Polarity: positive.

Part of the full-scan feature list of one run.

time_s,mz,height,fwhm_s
1063,448.375,9.4e1,12
1063,730.687,8.6e1,6
1063,709.585,6.5e1,4
1063,768.656,6.3e1,5
1063,532.360,5.4e1,3
1063,611.172,4.5e1,5
1064,668.581,1.2e2,3
1064,583.479,1.2e2,13
1064,516.439,1.2e2,14
1064,643.565,1.2e2,6
1064,712.613,1.2e2,6
1064,447.352,1.2e2,11
1064,397.342,1.2e2,8
1064,511.493,1.0e2,7
1064,437.376,9.9e1,10
1064,704.688,8.6e1,5
1064,471.360,6.9e1,8
1064,782.672,6.0e1,3
1064,229.141,5.8e1,5
1064,291.253,5.4e1,5
1064,715.663,5.2e1,8
1064,418.324,4.6e1,4
1065,473.370,1.4e2,3
1065,499.389,1.3e2,7
1065,498.487,1.3e2,8
1065,623.612,1.3e2,3
1065,682.609,1.2e2,5
1065,655.554,1.1e2,5
1065,429.314,9.8e1,4
1065,718.689,8.4e1,8
1065,747.556,7.4e1,8
1065,483.372,7.2e1,5
1065,719.535,6.6e1,4
1065,513.514,6.4e1,7
1065,215.126,5.9e1,13
1065,684.185,5.5e1,4
1065,519.450,1.5e2,14
1065,599.503,1.4e2,10
1065,690.659,1.4e2,4
1065,613.511,1.2e2,5
1065,502.425,1.1e2,8
1065,436.377,9.6e1,9
1065,313.234,9.0e1,3
1065,597.598,8.4e1,4
1065,405.309,6.6e1,4
1065,528.534,6.1e1,11
1065,906.698,4.3e1,4
1066,539.515,1.5e2,6
1066,487.380,1.4e2,4
1066,598.508,1.3e2,5
1066,488.401,1.2e2,3
1066,501.404,1.1e2,7
1066,408.350,1.1e2,13
1066,411.352,9.8e1,12
1066,713.600,8.7e1,3
1066,368.304,7.9e1,3
1066,417.310,7.9e1,3
1066,500.403,7.8e1,6
1066,728.680,7.2e1,5
1066,533.349,6.2e1,3
1066,444.331,5.5e1,7
1066,612.173,3.8e1,4
1066,464.411,1.5e2,4
1066,531.442,1.5e2,6
1066,463.389,1.4e2,37
1066,688.655,1.3e2,2
1066,453.401,1.3e2,5
1066,421.345,1.3e2,13
1066,462.399,1.1e2,5
1066,733.563,1.0e2,9
1066,434.363,8.1e1,4
1066,527.527,6.7e1,6
1066,469.357,5.9e1,6
1066,906.236,5.5e1,7
1066,432.342,5.4e1,4
1066,773.601,5.0e1,6
1067,672.623,1.3e2,4
1067,515.418,1.1e2,2
1067,459.347,1.1e2,4
1067,449.373,1.1e2,10
1067,498.494,1.0e2,2
1067,692.685,1.0e2,6
1067,322.291,7.5e1,10
1067,497.376,6.5e1,4
1067,810.663,6.4e1,6
1067,336.293,5.7e1,6
1067,352.302,5.1e1,7
1067,493.438,1.4e2,18
1067,475.389,1.4e2,40
1067,477.405,1.4e2,51
1067,479.423,1.3e2,10
1067,513.411,1.2e2,9
1067,433.344,1.1e2,15
1067,423.351,1.0e2,11
1067,435.356,1.0e2,5
1067,704.545,9.4e1,5
1067,474.390,9.0e1,4
1067,379.302,8.6e1,4
1067,639.648,6.3e1,5
1068,482.819,1.1e2,7
